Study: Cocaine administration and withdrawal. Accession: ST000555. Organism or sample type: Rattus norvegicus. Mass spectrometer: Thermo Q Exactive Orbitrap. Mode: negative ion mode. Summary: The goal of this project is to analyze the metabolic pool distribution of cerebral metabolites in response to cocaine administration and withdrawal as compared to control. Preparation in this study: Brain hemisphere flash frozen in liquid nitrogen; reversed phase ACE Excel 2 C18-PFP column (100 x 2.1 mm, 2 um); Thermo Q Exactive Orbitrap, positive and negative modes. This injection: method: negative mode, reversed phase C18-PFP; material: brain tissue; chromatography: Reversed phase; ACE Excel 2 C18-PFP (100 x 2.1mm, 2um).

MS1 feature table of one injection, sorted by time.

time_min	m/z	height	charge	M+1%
5.23	297.3	1.0e6	-	-
5.23	286.2	1.0e5	-	-
5.23	663.2	9.8e4	1	49
5.23	249.2	2.6e7	1	18
5.23	498.8	1.7e6	-	-
5.23	474.8	5.2e5	1	17
5.23	295.1	3.4e5	-	-
5.23	498.2	2.3e5	-	-
5.23	497.6	9.4e4	-	-
5.23	501.5	9.0e4	1	26
5.23	501.0	8.7e4	-	-
5.23	474.2	7.7e4	-	-
5.24	462.7	4.9e5	1	20
5.24	294.8	1.7e5	-	-
5.24	332.4	1.4e5	-	-
5.24	273.2	1.3e5	-	-
5.24	439.6	8.3e4	-	-
5.25	213.2	2.9e7	1	13
5.25	299.3	3.5e6	1	22
5.25	427.3	4.1e5	1	32
5.25	591.3	2.0e5	1	44
5.25	258.9	1.7e5	1	20
5.25	237.3	1.5e5	-	-
5.25	293.3	6.8e4	-	-
5.25	876.3	6.1e4	-	-
5.25	385.1	5.6e4	-	-
5.25	873.3	5.5e4	-	-
5.26	233.2	1.3e5	1	17
5.26	399.9	5.5e4	1	36
5.27	275.2	1.3e7	1	19
5.27	550.8	3.5e5	1	28
5.27	527.0	1.2e5	-	-
5.27	311.2	6.0e5	1	25
5.27	331.3	4.5e5	-	-
5.27	263.2	2.0e5	1	27
5.27	875.3	9.1e4	-	-
5.27	269.3	7.5e4	-	-
5.28	251.2	1.2e7	1	19
5.28	617.3	2.2e6	1	34
5.28	287.3	1.4e5	-	-
5.28	542.3	1.1e5	-	-
5.28	257.3	8.3e4	-	-
5.29	239.2	4.2e6	1	19
5.29	281.3	4.8e5	1	20
5.29	291.2	2.8e5	1	30
5.29	502.9	2.4e5	1	36
5.29	354.9	2.1e5	-	-
5.29	518.3	1.5e5	1	29
5.29	490.8	8.7e4	-	-
5.29	607.1	6.7e4	-	-
5.29	254.4	8.5e6	1	14
5.29	593.3	2.3e6	1	29
5.29	478.8	3.9e5	-	-
5.29	698.7	6.1e4	-	-
5.30	227.2	2.7e7	1	16
5.30	454.9	1.1e6	-	-
5.30	494.3	5.1e5	1	16
5.30	482.1	4.7e5	1	15
5.30	346.4	1.1e5	-	-
5.30	530.7	9.7e4	-	-
5.30	398.3	8.1e4	-	-
5.30	583.0	7.9e4	-	-
5.30	504.5	8.1e5	-	-
5.30	528.8	4.1e5	-	-
5.30	893.4	1.2e5	1	67
5.30	360.4	6.7e4	-	-
5.31	301.2	7.7e7	1	21
5.31	277.2	4.0e7	1	19
5.31	602.8	1.1e7	-	-
5.31	569.3	3.8e6	1	30
5.31	579.7	2.4e6	-	-
5.31	554.3	1.8e6	-	-
5.31	601.7	1.8e6	-	-
5.31	604.9	7.0e5	-	-
5.31	346.9	2.8e5	-	-
5.31	656.8	1.3e5	-	-
5.31	635.1	1.0e5	-	-
5.31	660.3	1.0e5	-	-
5.31	385.0	9.7e4	-	-
5.31	397.3	6.7e4	-	-
5.32	554.8	5.2e6	1	33
5.32	265.2	4.3e5	-	-
5.32	553.4	3.5e5	-	-
5.32	266.4	1.6e5	-	-
5.32	533.5	1.0e5	-	-
5.32	600.4	6.9e4	-	-
5.32	626.5	6.2e4	-	-
5.33	506.9	4.7e7	1	29
5.33	325.2	1.9e6	1	19
5.33	585.2	3.4e5	-	-
5.33	518.8	1.1e5	-	-
5.33	307.3	5.7e4	-	-
5.33	613.5	5.5e4	-	-
5.34	253.2	1.3e8	1	16
5.34	619.3	1.7e7	1	27
5.34	506.0	9.4e6	-	-
5.34	298.9	2.4e6	-	-
5.34	529.6	3.1e5	-	-
5.34	365.6	1.5e5	-	-
5.34	289.2	1.4e5	-	-
5.34	685.3	1.4e5	-	-
5.34	847.5	7.8e4	-	-
5.34	876.2	6.6e4	-	-
5.34	595.3	7.2e6	1	36
5.34	873.2	6.4e4	-	-
5.35	494.9	3.3e6	1	34
5.35	556.5	1.2e6	-	-
5.35	494.1	4.4e5	-	-
5.35	287.2	1.7e5	-	-
5.35	579.4	8.6e4	-	-
5.35	241.3	1.1e7	1	19
5.35	557.1	1.9e6	-	-
5.36	327.2	1.5e7	1	29
5.36	630.6	2.3e6	-	-
5.36	533.1	9.5e5	-	-
5.36	655.9	3.6e5	-	-
5.36	544.4	2.3e5	-	-
5.37	481.4	6.3e5	1	28
5.37	653.4	3.1e5	-	-
5.37	636.1	1.3e5	-	-
5.37	645.6	8.0e4	-	-
5.37	279.3	7.7e7	1	20
5.37	303.3	7.6e7	1	20
5.37	558.9	1.9e7	1	24
5.37	606.7	1.7e7	1	31
5.37	584.0	4.6e6	-	-
5.37	339.3	1.6e6	1	22
5.37	325.0	1.2e6	1	15
5.37	629.6	7.8e5	-	-
5.37	580.8	7.5e5	-	-
5.37	348.9	4.0e5	-	-
5.37	662.4	3.9e5	-	-
5.37	600.4	1.2e5	-	-
5.38	606.0	1.7e6	-	-
5.38	621.4	1.7e6	1	25
5.38	638.3	3.8e5	1	51
5.38	585.6	2.6e5	-	-
5.38	570.3	2.2e5	-	-
5.38	297.2	1.7e5	-	-
5.38	625.0	1.2e5	-	-
5.39	571.3	1.0e6	1	26
5.39	632.3	6.7e5	-	-
5.39	291.3	2.9e5	1	22
5.39	611.1	2.0e5	-	-
5.39	496.3	1.6e5	-	-
5.40	267.3	1.6e7	1	18
5.40	658.7	6.3e6	-	-
5.40	608.4	2.5e6	-	-
5.40	632.9	7.0e5	1	55
5.40	374.8	2.9e5	-	-
5.40	478.5	1.3e5	-	-
5.40	329.3	5.5e7	1	24
5.40	534.8	8.3e5	-	-
5.40	661.1	8.2e5	1	12
5.40	483.3	7.5e5	1	30
5.40	112.1	1.5e5	-	-
5.40	873.6	1.3e5	1	67
5.40	341.3	1.2e5	-	-
5.40	647.7	9.2e4	-	-
5.41	584.8	1.1e6	-	-
5.41	659.0	8.6e5	-	-
5.41	584.2	4.7e5	-	-
5.41	317.4	1.4e5	-	-
5.41	345.4	1.4e5	1	20
5.41	286.4	8.6e4	-	-
5.41	522.3	3.4e6	1	35
5.41	508.6	1.4e5	-	-
5.41	388.4	1.2e5	-	-
5.41	221.3	9.4e4	-	-
5.42	255.2	1.1e8	1	17
5.42	305.3	3.8e7	1	23
5.42	597.4	5.6e6	1	29
5.42	610.9	4.2e6	1	40
5.42	634.7	7.3e5	1	44
5.42	435.3	1.8e5	-	-
5.42	875.1	6.8e4	-	-
5.42	342.3	6.8e4	-	-
5.42	389.3	5.9e4	-	-
5.43	510.9	3.7e7	1	26
5.43	560.9	6.9e6	-	-
5.43	560.4	5.0e6	-	-
5.43	300.9	1.6e6	1	15
5.43	610.2	6.9e5	-	-
5.43	634.9	6.1e5	1	53
5.43	573.6	1.3e5	-	-
5.43	368.5	5.8e4	-	-
5.44	293.3	6.8e5	-	-
5.44	351.1	2.1e5	-	-
5.44	353.3	8.5e4	-	-
5.44	537.1	7.1e6	1	32
5.44	536.2	2.2e6	-	-
5.44	474.4	1.1e6	-	-
5.44	586.9	1.0e6	-	-
5.44	267.3	5.9e5	-	-
5.44	727.2	2.3e5	-	-
5.44	549.2	1.4e5	-	-
5.44	646.9	7.3e4	-	-
5.45	473.4	2.0e6	-	-
5.45	890.0	2.0e5	-	-
5.46	563.0	9.0e7	1	31
5.46	562.0	1.3e7	-	-
5.46	585.5	9.8e5	-	-
5.46	980.2	2.3e5	-	-
5.46	632.9	2.1e5	-	-
5.46	628.2	1.2e5	-	-
5.46	497.4	7.3e4	-	-
5.46	281.3	1.6e8	1	20
5.46	327.0	2.3e6	1	24
5.46	586.4	1.0e6	-	-
5.46	394.1	8.6e4	-	-
5.46	996.7	7.9e4	-	-
5.46	716.6	5.9e4	-	-
5.47	498.3	1.0e6	1	35
5.47	284.2	2.8e5	-	-
5.47	392.6	1.3e5	-	-
5.47	627.1	1.2e5	-	-
5.47	636.9	1.2e5	-	-
5.47	321.5	8.1e4	-	-
5.47	340.8	5.6e4	-	-
5.48	640.4	1.6e6	1	38
5.48	326.2	1.9e5	-	-
5.48	376.3	7.7e4	-	-
5.48	551.1	2.4e6	1	48
5.48	550.4	1.1e6	-	-
5.48	614.1	4.8e5	-	-
5.48	474.4	4.5e5	1	28
5.48	662.0	2.5e5	-	-
5.48	602.9	1.3e5	-	-
5.48	314.1	8.9e4	-	-
5.48	294.2	6.3e4	-	-
5.48	379.0	6.2e4	-	-
5.48	840.9	6.0e4	-	-
5.49	331.3	1.8e7	1	28
5.49	662.9	5.4e5	-	-
5.49	376.8	2.0e5	-	-
5.49	603.9	1.0e5	-	-
5.49	229.2	8.3e4	-	-
5.49	335.1	7.1e4	1	14
5.49	667.3	7.1e4	-	-
5.50	248.2	2.3e5	1	23
5.50	302.4	8.1e4	-	-
5.50	877.7	7.8e4	-	-
5.50	299.4	6.6e4	-	-
5.50	446.5	6.6e4	-	-
5.50	253.3	1.1e5	-	-
5.50	889.2	7.9e4	1	70
5.50	895.4	6.4e4	-	-
5.51	319.3	7.0e5	1	28
5.51	876.3	9.2e4	-	-
5.51	576.1	8.0e4	-	-
5.52	269.3	2.1e7	1	20
5.52	450.3	1.3e6	1	19
5.52	205.2	9.7e5	1	13
5.52	538.9	5.5e5	1	39
5.52	314.9	2.5e5	1	20
5.52	900.9	1.3e5	1	48
5.52	831.5	9.8e4	-	-
5.52	307.3	6.6e6	1	23
5.52	576.9	2.7e5	1	31
5.52	339.2	1.2e5	1	21
5.52	888.5	8.6e4	-	-
5.53	476.3	2.7e5	1	27
5.53	887.3	7.4e4	-	-
5.54	871.4	1.2e5	-	-
5.54	402.4	7.4e4	-	-
5.54	886.9	7.4e4	-	-
5.54	368.3	5.9e4	1	21
5.54	357.3	5.9e5	1	28
5.54	875.3	1.6e5	-	-
5.54	861.1	9.4e4	1	59
5.54	647.7	6.7e4	-	-
5.55	645.6	7.7e4	-	-
5.55	295.3	6.6e6	1	19
5.55	874.4	1.2e5	-	-
5.55	877.2	9.4e4	-	-
5.55	616.0	9.2e4	1	28
5.55	599.4	7.4e4	-	-
5.56	500.3	1.2e6	1	31
5.56	888.2	7.7e4	-	-
5.56	583.7	6.6e4	-	-
5.57	394.3	8.3e4	1	34
5.57	340.9	8.1e4	1	36
5.57	428.4	7.3e4	-	-
5.57	636.7	3.4e5	-	-
5.57	614.2	2.1e5	-	-
5.57	559.5	9.0e4	-	-
5.58	318.6	2.9e7	1	19
5.58	637.5	1.8e6	1	36
5.58	476.3	1.5e6	1	29
5.58	364.3	4.9e5	1	11
5.58	333.4	3.9e5	1	34
5.58	634.6	8.5e4	-	-
5.58	613.5	6.6e4	-	-
5.59	317.4	6.2e6	-	-
5.59	601.0	3.3e5	-	-
5.59	897.4	9.7e4	-	-
5.59	760.6	7.2e4	-	-
5.59	602.1	1.4e6	1	31
5.60	283.3	7.8e7	1	20
5.60	566.9	1.4e7	1	27
5.60	566.0	2.0e6	-	-
5.60	328.9	1.0e6	1	18
5.60	616.1	4.3e5	-	-
5.60	615.3	1.7e5	-	-
5.60	589.6	1.5e5	1	26
5.60	564.8	1.4e5	-	-
5.60	323.1	1.1e5	-	-
5.60	931.9	7.1e4	-	-
5.61	824.4	4.2e5	1	24
5.61	607.0	2.0e5	-	-
5.61	367.1	1.7e5	-	-
5.61	381.1	1.2e5	-	-
5.61	759.8	9.9e4	-	-
5.61	231.2	8.8e4	-	-
5.61	629.1	8.1e4	-	-
5.61	393.0	7.6e4	-	-
5.61	898.3	7.4e4	-	-
5.61	464.3	6.6e4	-	-
5.61	395.6	6.6e4	-	-
5.62	452.3	1.3e5	1	35
5.63	592.0	1.9e5	1	33
5.63	578.1	1.5e5	-	-
5.63	508.5	1.5e5	1	45
5.63	862.3	6.4e4	-	-
5.64	689.5	5.5e4	-	-
5.65	359.4	1.2e5	1	17
5.65	889.2	6.3e4	-	-
5.66	309.3	4.6e6	1	22
5.66	836.6	6.3e4	-	-
5.66	478.3	1.2e6	1	26
5.66	363.2	5.2e5	1	22
5.66	275.2	2.9e5	1	18
5.66	257.3	1.9e5	1	21
5.66	392.6	1.6e5	1	28
5.66	861.0	9.3e4	-	-
5.66	289.2	9.2e4	1	19
5.66	381.0	8.0e4	1	24
5.66	561.8	6.6e4	-	-
5.66	354.9	5.8e4	1	23
5.67	295.3	1.9e5	-	-
5.67	219.2	1.1e5	1	12
5.67	956.9	6.6e4	1	64
5.67	392.0	6.3e4	-	-
5.67	348.9	5.8e4	-	-
5.68	538.2	6.6e4	-	-
5.69	297.3	1.0e6	1	22
5.69	452.3	8.1e5	1	24
5.69	568.0	4.7e5	1	29
5.69	554.1	3.8e5	1	25
5.69	835.5	9.0e4	-	-
5.69	618.1	7.5e4	-	-
5.69	860.6	7.3e4	-	-
5.69	688.5	8.5e4	-	-
5.70	861.4	9.6e4	-	-
5.71	594.0	6.0e4	1	31
5.71	580.2	5.6e4	1	44
5.72	847.2	1.8e5	-	-
5.72	875.3	1.5e5	-	-
5.72	796.2	8.2e4	1	60
5.73	335.4	6.5e4	-	-
5.74	297.3	1.3e6	1	19
5.74	957.1	7.7e5	1	56
5.74	561.8	9.7e4	-	-
5.74	979.4	8.7e4	1	55
5.74	478.3	5.3e6	1	24
5.74	956.3	1.0e5	-	-
5.76	695.4	4.3e5	1	46
5.76	618.1	3.9e5	1	52
5.76	604.1	3.0e5	1	31
5.76	617.4	9.0e4	-	-
5.78	594.0	3.4e5	1	34
5.78	580.1	2.7e5	1	36
5.78	419.0	1.1e5	-	-
5.79	389.2	2.9e6	1	25
5.79	283.3	1.2e6	1	20
5.79	301.3	9.0e5	1	21
5.79	418.5	3.7e5	-	-
5.79	315.2	3.2e5	1	23
5.79	407.0	2.9e5	1	31
5.79	375.0	2.8e5	1	24
5.79	406.4	1.1e5	-	-
5.79	492.4	7.1e4	1	40
5.79	323.4	5.9e4	-	-
5.80	419.8	6.1e4	-	-
5.83	350.1	1.8e5	-	-
5.83	383.0	1.5e5	-	-
5.84	277.3	3.1e6	1	19
5.84	365.2	1.2e6	1	24
5.84	394.7	1.2e6	1	15
5.84	350.9	9.3e5	1	16
5.84	259.3	8.5e5	1	19
5.84	291.3	2.4e5	1	22
5.84	382.8	2.2e5	1	28
5.84	393.6	1.2e5	-	-
5.84	273.3	9.1e4	1	23
5.84	368.5	7.4e4	-	-
5.84	91.0	7.0e4	-	-
5.85	253.3	2.6e5	1	17
5.85	370.9	8.5e4	-	-
5.85	556.0	6.5e4	-	-
